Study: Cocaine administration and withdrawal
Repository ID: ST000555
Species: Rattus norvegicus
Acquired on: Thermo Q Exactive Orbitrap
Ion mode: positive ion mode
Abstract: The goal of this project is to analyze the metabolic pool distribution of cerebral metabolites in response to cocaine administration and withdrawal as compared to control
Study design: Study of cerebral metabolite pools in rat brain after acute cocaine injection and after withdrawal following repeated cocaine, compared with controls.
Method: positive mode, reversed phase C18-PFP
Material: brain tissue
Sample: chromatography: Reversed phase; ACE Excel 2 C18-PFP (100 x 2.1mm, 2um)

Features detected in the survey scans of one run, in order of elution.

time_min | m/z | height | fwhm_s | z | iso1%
5.18 | 610.3 | 2.9e4 | 4 | - | -
5.18 | 489.3 | 2.7e4 | 4 | - | -
5.18 | 275.0 | 2.6e4 | 3 | - | -
5.19 | 298.2 | 4.8e4 | 4 | - | -
5.19 | 281.2 | 4.6e4 | 5 | - | -
5.20 | 590.2 | 3.6e4 | 2 | 1 | 61
5.20 | 491.3 | 2.7e4 | 3 | - | -
5.20 | 221.2 | 2.6e4 | 19 | - | -
5.20 | 303.1 | 2.6e4 | 9 | - | -
5.20 | 319.3 | 4.0e4 | 4 | - | -
5.20 | 365.2 | 3.1e4 | 4 | - | -
5.20 | 274.1 | 2.8e4 | 6 | - | -
5.20 | 402.1 | 2.6e4 | 3 | - | -
5.20 | 873.5 | 2.5e4 | 4 | - | -
5.21 | 284.1 | 8.7e4 | 2 | - | -
5.21 | 314.1 | 6.9e4 | 3 | - | -
5.21 | 255.2 | 2.7e4 | 4 | - | -
5.21 | 533.4 | 2.5e4 | 7 | - | -
5.22 | 737.8 | 2.5e4 | 4 | - | -
5.22 | 268.2 | 4.5e4 | 6 | - | -
5.22 | 462.3 | 4.3e4 | 3 | - | -
5.22 | 734.6 | 2.4e4 | 11 | - | -
5.23 | 289.1 | 9.5e4 | 3 | - | -
5.23 | 450.0 | 7.9e4 | 3 | - | -
5.23 | 461.3 | 6.5e4 | 3 | - | -
5.23 | 420.0 | 6.0e4 | 4 | 1 | 44
5.23 | 392.3 | 4.1e4 | 4 | - | -
5.23 | 445.4 | 3.8e4 | 3 | - | -
5.23 | 465.4 | 3.7e4 | 2 | 1 | 47
5.23 | 429.3 | 3.5e4 | 3 | - | -
5.23 | 388.1 | 3.1e4 | 7 | - | -
5.24 | 463.3 | 7.2e4 | 3 | - | -
5.24 | 329.2 | 6.9e4 | 3 | - | -
5.24 | 460.5 | 4.2e4 | 3 | - | -
5.24 | 451.1 | 3.9e4 | 3 | - | -
5.24 | 422.2 | 3.1e4 | 3 | - | -
5.24 | 601.7 | 2.9e4 | 2 | - | -
5.24 | 301.3 | 1.0e5 | 3 | - | -
5.24 | 597.4 | 2.8e4 | 13 | 1 | 53
5.24 | 491.7 | 2.8e4 | 3 | - | -
5.25 | 272.1 | 1.0e5 | 2 | - | -
5.25 | 339.3 | 7.5e4 | 2 | - | -
5.25 | 271.3 | 5.2e4 | 3 | - | -
5.25 | 338.0 | 5.2e4 | 2 | - | -
5.25 | 274.2 | 4.6e4 | 8 | - | -
5.25 | 302.2 | 3.8e4 | 7 | - | -
5.25 | 646.3 | 3.5e4 | 2 | - | -
5.25 | 648.4 | 2.8e4 | 2 | - | -
5.25 | 622.0 | 2.5e4 | 3 | - | -
5.26 | 538.3 | 4.3e4 | 2 | 1 | 52
5.26 | 160.3 | 3.7e4 | 6 | - | -
5.26 | 205.2 | 3.6e4 | 7 | - | -
5.26 | 234.1 | 3.4e4 | 6 | - | -
5.26 | 595.3 | 2.9e4 | 3 | - | -
5.26 | 475.3 | 2.5e4 | 3 | - | -
5.26 | 387.4 | 2.4e4 | 3 | - | -
5.27 | 399.2 | 5.6e4 | 2 | - | -
5.27 | 619.6 | 3.2e4 | 3 | - | -
5.27 | 431.2 | 2.7e4 | 3 | - | -
5.27 | 514.2 | 2.7e4 | 5 | - | -
5.27 | 343.3 | 2.5e4 | 3 | - | -
5.27 | 105.1 | 6.7e4 | 18 | - | -
5.27 | 400.2 | 2.9e4 | 6 | - | -
5.27 | 372.2 | 2.7e4 | 9 | - | -
5.27 | 265.2 | 2.6e4 | 7 | - | -
5.27 | 157.2 | 2.6e4 | 6 | - | -
5.28 | 191.2 | 5.9e4 | 6 | - | -
5.28 | 257.0 | 4.5e4 | 7 | - | -
5.28 | 358.2 | 2.8e4 | 6 | - | -
5.28 | 395.2 | 2.5e4 | 5 | - | -
5.29 | 340.1 | 4.4e4 | 3 | - | -
5.29 | 522.9 | 3.7e4 | 3 | - | -
5.29 | 345.3 | 3.4e4 | 3 | - | -
5.29 | 227.2 | 3.2e4 | 6 | - | -
5.29 | 353.3 | 2.7e4 | 6 | - | -
5.29 | 225.2 | 2.7e4 | 6 | - | -
5.29 | 323.2 | 2.4e4 | 5 | - | -
5.29 | 668.2 | 9.3e4 | 6 | - | -
5.29 | 264.1 | 3.0e4 | 5 | - | -
5.29 | 308.2 | 2.9e4 | 6 | - | -
5.29 | 352.2 | 2.8e4 | 5 | - | -
5.29 | 376.2 | 2.7e4 | 7 | - | -
5.29 | 396.3 | 2.7e4 | 5 | - | -
5.29 | 258.1 | 2.6e4 | 6 | - | -
5.30 | 440.3 | 2.8e4 | 5 | - | -
5.30 | 579.6 | 2.4e4 | 6 | - | -
5.31 | 202.0 | 3.0e4 | 7 | - | -
5.31 | 718.3 | 5.1e4 | 3 | 1 | 30
5.31 | 273.2 | 4.7e4 | 4 | - | -
5.31 | 371.3 | 4.7e4 | 4 | - | -
5.31 | 401.4 | 4.5e4 | 4 | - | -
5.31 | 252.2 | 4.2e4 | 2 | - | -
5.31 | 621.7 | 3.1e4 | 5 | - | -
5.31 | 397.3 | 3.0e4 | 2 | - | -
5.31 | 390.2 | 2.8e4 | 6 | - | -
5.31 | 302.1 | 2.8e4 | 3 | - | -
5.31 | 607.0 | 2.6e4 | 3 | - | -
5.32 | 550.8 | 9.2e4 | 1 | 1 | 45
5.32 | 295.3 | 4.9e4 | 8 | - | -
5.32 | 608.3 | 4.1e4 | 5 | 1 | 60
5.32 | 309.3 | 3.4e4 | 2 | - | -
5.32 | 293.2 | 3.2e4 | 6 | - | -
5.32 | 581.5 | 2.8e4 | 6 | - | -
5.32 | 653.6 | 2.5e4 | 3 | - | -
5.32 | 633.6 | 2.4e4 | 3 | - | -
5.32 | 540.4 | 2.4e4 | 7 | - | -
5.33 | 304.0 | 7.1e4 | 3 | - | -
5.33 | 357.3 | 3.8e4 | 6 | - | -
5.33 | 305.2 | 2.7e4 | 6 | - | -
5.33 | 594.4 | 2.5e4 | 8 | - | -
5.34 | 873.4 | 5.9e4 | 6 | - | -
5.34 | 444.3 | 4.2e4 | 4 | - | -
5.34 | 312.3 | 3.7e4 | 2 | - | -
5.34 | 576.4 | 3.3e4 | 2 | - | -
5.34 | 664.7 | 3.2e4 | 6 | - | -
5.34 | 662.5 | 3.1e4 | 4 | - | -
5.34 | 287.1 | 3.0e4 | 5 | - | -
5.34 | 317.1 | 3.0e4 | 5 | - | -
5.34 | 405.4 | 3.6e4 | 2 | - | -
5.35 | 542.4 | 5.0e4 | 2 | - | -
5.35 | 489.5 | 2.7e4 | 4 | - | -
5.36 | 254.0 | 8.7e4 | 3 | - | -
5.36 | 564.1 | 8.4e4 | 2 | - | -
5.36 | 244.3 | 8.2e4 | 3 | - | -
5.36 | 228.3 | 7.3e4 | 2 | - | -
5.36 | 501.4 | 6.6e4 | 2 | - | -
5.36 | 497.2 | 6.5e4 | 2 | - | -
5.36 | 550.2 | 6.1e4 | 2 | - | -
5.36 | 521.5 | 6.0e4 | 2 | - | -
5.36 | 255.1 | 5.7e4 | 3 | - | -
5.36 | 464.3 | 5.7e4 | 3 | - | -
5.36 | 471.4 | 5.3e4 | 2 | - | -
5.36 | 246.2 | 5.0e4 | 2 | - | -
5.36 | 537.3 | 4.2e4 | 5 | - | -
5.36 | 469.9 | 3.5e4 | 3 | - | -
5.36 | 517.5 | 2.9e4 | 6 | - | -
5.36 | 245.2 | 9.8e4 | 2 | - | -
5.36 | 96.1 | 7.2e4 | 3 | - | -
5.36 | 532.5 | 4.3e4 | 4 | - | -
5.36 | 315.2 | 3.9e4 | 7 | - | -
5.36 | 439.5 | 3.2e4 | 3 | - | -
5.36 | 514.6 | 3.0e4 | 2 | - | -
5.36 | 470.6 | 2.9e4 | 3 | - | -
5.36 | 731.9 | 2.7e4 | 2 | - | -
5.36 | 440.5 | 2.6e4 | 2 | - | -
5.37 | 549.2 | 2.6e4 | 4 | - | -
5.38 | 104.4 | 5.9e4 | 3 | - | -
5.38 | 661.3 | 4.2e4 | 8 | - | -
5.38 | 268.8 | 3.3e4 | 3 | - | -
5.39 | 316.1 | 4.3e4 | 3 | - | -
5.39 | 302.2 | 4.0e4 | 4 | - | -
5.39 | 664.5 | 3.6e4 | 5 | - | -
5.39 | 300.5 | 3.2e4 | 6 | - | -
5.39 | 227.2 | 3.1e4 | 5 | - | -
5.39 | 323.3 | 2.9e4 | 4 | - | -
5.39 | 373.3 | 2.9e4 | 4 | - | -
5.39 | 295.2 | 2.7e4 | 5 | - | -
5.39 | 390.1 | 2.4e4 | 6 | - | -
5.39 | 494.3 | 8.8e4 | 5 | 1 | 40
5.39 | 663.4 | 4.0e4 | 4 | - | -
5.39 | 368.2 | 3.9e4 | 5 | - | -
5.39 | 299.3 | 2.7e4 | 8 | - | -
5.39 | 474.3 | 2.7e4 | 5 | - | -
5.39 | 760.5 | 2.6e4 | 4 | 1 | 54
5.40 | 160.3 | 3.5e4 | 4 | - | -
5.41 | 318.2 | 5.4e4 | 4 | - | -
5.41 | 680.2 | 4.9e4 | 4 | - | -
5.41 | 640.3 | 2.8e4 | 5 | - | -
5.41 | 762.6 | 2.7e4 | 2 | - | -
5.41 | 630.3 | 2.4e4 | 4 | 1 | 57
5.41 | 714.3 | 3.8e4 | 2 | 1 | 60
5.41 | 501.6 | 3.0e4 | 3 | - | -
5.41 | 287.2 | 2.5e4 | 5 | - | -
5.42 | 634.5 | 6.3e4 | 3 | 1 | 46
5.42 | 678.5 | 6.2e4 | 2 | - | -
5.42 | 679.6 | 5.5e4 | 2 | - | -
5.42 | 544.3 | 4.8e4 | 4 | 1 | 53
5.42 | 330.1 | 4.2e4 | 4 | - | -
5.42 | 639.6 | 3.9e4 | 2 | - | -
5.42 | 683.6 | 3.7e4 | 3 | - | -
5.42 | 498.4 | 3.5e4 | 4 | - | -
5.42 | 722.5 | 3.5e4 | 2 | - | -
5.42 | 601.5 | 3.1e4 | 4 | - | -
5.42 | 766.5 | 3.0e4 | 2 | 1 | 73
5.42 | 586.4 | 2.9e4 | 5 | - | -
5.42 | 682.3 | 2.8e4 | 3 | - | -
5.42 | 427.3 | 2.7e4 | 3 | - | -
5.42 | 317.4 | 2.7e4 | 8 | - | -
5.42 | 152.2 | 2.4e4 | 5 | - | -
5.42 | 677.8 | 2.4e4 | 3 | - | -
5.43 | 590.5 | 8.0e4 | 3 | 1 | 62
5.43 | 463.4 | 5.4e4 | 3 | 1 | 49
5.43 | 551.5 | 5.0e4 | 3 | 1 | 54
5.43 | 414.2 | 4.3e4 | 3 | - | -
5.43 | 459.4 | 4.0e4 | 5 | - | -
5.43 | 415.4 | 3.8e4 | 6 | 1 | 44
5.43 | 410.4 | 3.2e4 | 3 | - | -
5.43 | 454.4 | 2.7e4 | 4 | - | -
5.43 | 613.3 | 2.4e4 | 6 | - | -
5.43 | 327.3 | 2.4e4 | 3 | - | -
5.44 | 502.4 | 8.9e4 | 3 | 1 | 52
5.44 | 546.4 | 7.8e4 | 3 | 1 | 42
5.44 | 458.3 | 6.7e4 | 3 | - | -
5.44 | 419.4 | 5.1e4 | 3 | - | -
5.44 | 460.5 | 3.3e4 | 2 | 1 | 49
5.44 | 366.3 | 2.6e4 | 3 | - | -
5.44 | 516.0 | 2.5e4 | 3 | - | -
5.44 | 499.5 | 2.4e4 | 6 | - | -
5.44 | 399.4 | 7.2e4 | 3 | - | -
5.44 | 636.3 | 4.7e4 | 3 | - | -
5.44 | 400.5 | 3.2e4 | 5 | - | -
5.44 | 589.5 | 2.5e4 | 5 | - | -
5.45 | 478.4 | 6.4e4 | 2 | 1 | 39
5.45 | 283.2 | 5.7e4 | 2 | 1 | 28
5.45 | 265.1 | 5.4e4 | 3 | - | -
5.45 | 287.9 | 3.8e4 | 4 | - | -
5.45 | 621.7 | 3.6e4 | 6 | - | -
5.45 | 500.3 | 3.1e4 | 4 | - | -
5.45 | 291.1 | 3.0e4 | 8 | - | -
5.45 | 620.4 | 2.5e4 | 4 | - | -
5.46 | 264.4 | 1.1e5 | 2 | - | -
5.46 | 594.2 | 9.5e4 | 3 | 1 | 62
5.46 | 282.2 | 8.4e4 | 3 | - | -
5.46 | 607.3 | 7.2e4 | 3 | - | -
5.46 | 569.3 | 5.1e4 | 3 | 1 | 51
5.46 | 573.4 | 3.4e4 | 2 | - | -
5.46 | 621.1 | 2.7e4 | 4 | - | -
5.46 | 268.6 | 2.7e4 | 3 | - | -
5.46 | 543.4 | 2.6e4 | 6 | - | -
5.47 | 469.5 | 4.2e4 | 3 | - | -
5.47 | 511.7 | 3.9e4 | 2 | - | -
5.47 | 604.5 | 2.6e4 | 7 | - | -
5.47 | 375.4 | 6.6e4 | 3 | - | -
5.47 | 282.7 | 5.4e4 | 15 | - | -
5.47 | 353.3 | 3.0e4 | 3 | - | -
5.48 | 443.6 | 3.5e4 | 6 | - | -
5.49 | 948.8 | 6.2e4 | 3 | - | -
5.49 | 167.1 | 1.0e5 | 4 | - | -
5.49 | 191.2 | 6.4e4 | 5 | - | -
5.49 | 451.3 | 5.7e4 | 15 | - | -
5.49 | 329.3 | 3.9e4 | 5 | - | -
5.49 | 192.3 | 3.4e4 | 23 | - | -
5.49 | 274.4 | 3.3e4 | 6 | - | -
5.49 | 262.6 | 2.8e4 | 10 | - | -
5.49 | 311.4 | 2.7e4 | 4 | - | -
5.49 | 336.3 | 2.7e4 | 4 | - | -
5.49 | 482.4 | 2.7e4 | 12 | - | -
5.49 | 157.2 | 2.6e4 | 5 | - | -
5.49 | 328.2 | 2.5e4 | 3 | - | -
5.49 | 526.4 | 2.4e4 | 5 | - | -
5.50 | 351.3 | 7.5e4 | 2 | 1 | 31
5.50 | 449.6 | 5.8e4 | 3 | - | -
5.50 | 642.3 | 5.8e4 | 3 | 1 | 51
5.50 | 614.2 | 3.2e4 | 4 | - | -
5.50 | 611.4 | 2.8e4 | 10 | - | -
5.50 | 223.2 | 2.8e4 | 4 | - | -
5.50 | 287.4 | 2.8e4 | 5 | - | -
5.50 | 493.2 | 2.7e4 | 3 | - | -
5.50 | 429.4 | 2.7e4 | 4 | - | -
5.50 | 350.2 | 2.7e4 | 8 | - | -
5.50 | 489.7 | 2.5e4 | 3 | - | -
5.50 | 421.3 | 2.5e4 | 2 | - | -
5.50 | 423.6 | 2.4e4 | 3 | - | -
5.51 | 345.6 | 4.8e4 | 4 | - | -
5.51 | 420.1 | 3.7e4 | 2 | - | -
5.51 | 512.2 | 3.0e4 | 2 | - | -
5.51 | 518.4 | 2.9e4 | 3 | - | -
5.51 | 431.3 | 2.5e4 | 8 | - | -
5.52 | 496.5 | 6.3e4 | 3 | 1 | 51
5.52 | 432.6 | 4.1e4 | 4 | - | -
5.52 | 425.5 | 2.9e4 | 4 | - | -
5.52 | 297.3 | 2.8e4 | 9 | - | -
5.52 | 332.1 | 8.3e4 | 7 | - | -
5.52 | 315.0 | 6.3e4 | 4 | - | -
5.52 | 330.2 | 4.6e4 | 8 | - | -
5.52 | 292.2 | 4.1e4 | 3 | - | -
5.52 | 380.3 | 2.7e4 | 6 | - | -
5.53 | 379.3 | 5.7e4 | 4 | - | -
5.53 | 680.3 | 5.3e4 | 5 | 1 | 54
5.53 | 309.3 | 3.1e4 | 5 | - | -
5.53 | 615.5 | 3.0e4 | 8 | - | -
5.53 | 531.6 | 2.8e4 | 6 | - | -
5.54 | 308.3 | 5.1e4 | 2 | - | -
5.54 | 481.2 | 4.0e4 | 5 | - | -
5.54 | 303.3 | 2.9e4 | 3 | - | -
5.54 | 584.6 | 2.9e4 | 5 | - | -
5.54 | 317.5 | 9.7e4 | 4 | - | -
5.54 | 316.2 | 8.6e4 | 3 | - | -
5.54 | 300.4 | 8.1e4 | 3 | - | -
5.54 | 325.3 | 8.1e4 | 2 | - | -
5.54 | 677.8 | 6.0e4 | 3 | - | -
5.54 | 679.4 | 5.1e4 | 5 | 1 | 53
5.54 | 692.3 | 2.8e4 | 7 | 1 | 63
5.54 | 656.4 | 2.5e4 | 7 | - | -
5.54 | 635.6 | 2.5e4 | 7 | - | -
5.55 | 317.2 | 7.3e4 | 3 | - | -
5.55 | 355.3 | 6.3e4 | 2 | - | -
5.55 | 502.4 | 5.4e4 | 2 | 1 | 41
5.55 | 326.3 | 5.1e4 | 2 | - | -
5.55 | 318.1 | 5.0e4 | 3 | - | -
5.55 | 641.3 | 4.7e4 | 2 | - | -
5.55 | 678.9 | 4.4e4 | 3 | - | -
5.55 | 544.4 | 4.1e4 | 2 | - | -
5.55 | 708.6 | 3.7e4 | 5 | - | -
5.55 | 270.4 | 3.2e4 | 3 | - | -
5.55 | 694.2 | 2.4e4 | 6 | 1 | 61
5.56 | 749.4 | 2.6e4 | 3 | - | -
5.56 | 439.2 | 2.4e4 | 8 | - | -
5.56 | 477.2 | 2.4e4 | 3 | - | -
5.57 | 423.3 | 3.0e4 | 2 | - | -
5.57 | 220.2 | 2.7e4 | 3 | - | -
5.57 | 335.3 | 6.1e4 | 3 | 1 | 30
5.57 | 296.2 | 6.0e4 | 3 | - | -
5.57 | 427.4 | 4.0e4 | 4 | - | -
5.57 | 333.2 | 3.6e4 | 3 | - | -
5.57 | 279.2 | 3.0e4 | 3 | - | -
5.59 | 95.8 | 4.9e4 | 3 | - | -
5.59 | 347.3 | 3.8e4 | 5 | - | -
5.59 | 271.3 | 3.2e4 | 4 | - | -
5.60 | 173.2 | 2.9e4 | 10 | - | -
5.60 | 707.4 | 2.7e4 | 5 | - | -
5.60 | 457.4 | 2.7e4 | 10 | - | -
5.60 | 456.3 | 4.7e4 | 4 | - | -
5.60 | 256.3 | 4.5e4 | 2 | - | -
5.60 | 403.4 | 2.4e4 | 10 | - | -
5.61 | 104.3 | 8.2e4 | 3 | - | -
5.61 | 160.3 | 4.8e4 | 12 | - | -
5.61 | 607.6 | 4.4e4 | 10 | - | -
5.61 | 398.3 | 3.3e4 | 4 | - | -
5.61 | 614.0 | 2.8e4 | 2 | - | -
5.61 | 489.3 | 2.6e4 | 14 | - | -
5.61 | 162.2 | 2.4e4 | 5 | - | -
5.62 | 346.2 | 4.9e4 | 4 | - | -
5.62 | 351.4 | 4.2e4 | 3 | - | -
5.62 | 562.5 | 3.7e4 | 2 | - | -
5.62 | 566.3 | 3.5e4 | 5 | - | -
5.62 | 464.4 | 3.4e4 | 6 | - | -
5.62 | 879.7 | 2.9e4 | 9 | - | -
5.62 | 553.4 | 2.5e4 | 6 | - | -
5.62 | 343.0 | 1.0e5 | 3 | - | -
5.62 | 341.1 | 4.3e4 | 3 | - | -
5.62 | 538.3 | 4.0e4 | 6 | - | -
5.62 | 846.5 | 3.3e4 | 11 | - | -
5.62 | 567.4 | 3.2e4 | 3 | - | -
5.62 | 547.5 | 3.2e4 | 2 | - | -
5.62 | 739.3 | 2.4e4 | 7 | - | -
5.63 | 344.4 | 8.8e4 | 3 | - | -
5.63 | 345.1 | 6.2e4 | 4 | - | -
5.63 | 336.5 | 5.4e4 | 3 | - | -
5.63 | 352.5 | 4.4e4 | 2 | - | -
5.63 | 565.3 | 4.3e4 | 3 | - | -
5.63 | 710.2 | 4.2e4 | 4 | 1 | 46
5.63 | 855.4 | 2.7e4 | 6 | - | -
5.63 | 713.3 | 2.6e4 | 2 | - | -
5.63 | 687.4 | 2.4e4 | 7 | - | -
5.64 | 708.3 | 7.4e4 | 6 | 1 | 64
5.64 | 327.3 | 5.4e4 | 3 | 1 | 36
5.64 | 878.8 | 4.7e4 | 8 | - | -
5.64 | 342.3 | 4.6e4 | 3 | - | -
5.64 | 331.2 | 3.8e4 | 5 | - | -
5.64 | 356.2 | 3.7e4 | 4 | - | -
5.64 | 682.3 | 3.0e4 | 6 | - | -
5.64 | 744.4 | 2.9e4 | 7 | - | -
5.64 | 680.2 | 2.9e4 | 6 | - | -
5.64 | 922.5 | 2.9e4 | 12 | - | -
5.64 | 363.2 | 2.8e4 | 5 | - | -
5.64 | 255.2 | 2.6e4 | 11 | - | -
5.64 | 714.4 | 2.4e4 | 7 | - | -
5.65 | 683.2 | 2.6e4 | 3 | - | -
5.65 | 322.2 | 6.6e4 | 3 | 1 | 34
5.65 | 305.3 | 3.3e4 | 4 | - | -
5.65 | 612.4 | 2.5e4 | 5 | - | -
5.66 | 707.6 | 3.7e4 | 4 | - | -
5.66 | 234.1 | 3.4e4 | 22 | - | -
5.66 | 505.2 | 3.2e4 | 9 | - | -
5.66 | 193.1 | 3.0e4 | 3 | - | -
5.66 | 274.6 | 2.8e4 | 3 | - | -
5.66 | 521.7 | 2.7e4 | 5 | - | -
5.67 | 716.4 | 2.9e4 | 10 | - | -
5.68 | 357.3 | 8.3e4 | 3 | 1 | 32
5.68 | 734.3 | 6.0e4 | 2 | 1 | 41
5.68 | 339.3 | 4.6e4 | 4 | - | -
5.68 | 367.3 | 3.1e4 | 5 | - | -
5.68 | 614.5 | 3.1e4 | 5 | - | -
5.68 | 365.3 | 2.9e4 | 4 | - | -
5.68 | 288.6 | 2.8e4 | 3 | - | -
5.68 | 613.6 | 2.7e4 | 8 | - | -
5.68 | 337.3 | 7.6e4 | 4 | 1 | 33
5.68 | 736.0 | 6.3e4 | 3 | - | -
5.68 | 366.3 | 3.4e4 | 3 | - | -
5.68 | 491.4 | 3.3e4 | 4 | - | -
5.68 | 647.5 | 2.8e4 | 4 | - | -
5.68 | 855.8 | 2.5e4 | 15 | 1 | 74
5.68 | 477.0 | 2.4e4 | 4 | - | -
5.69 | 616.7 | 4.3e4 | 4 | 1 | 44
5.69 | 298.3 | 3.7e4 | 4 | - | -
5.69 | 303.3 | 2.8e4 | 3 | - | -
5.69 | 745.4 | 2.4e4 | 2 | 1 | 57
5.70 | 548.2 | 3.2e4 | 3 | - | -
5.70 | 605.3 | 2.5e4 | 6 | - | -
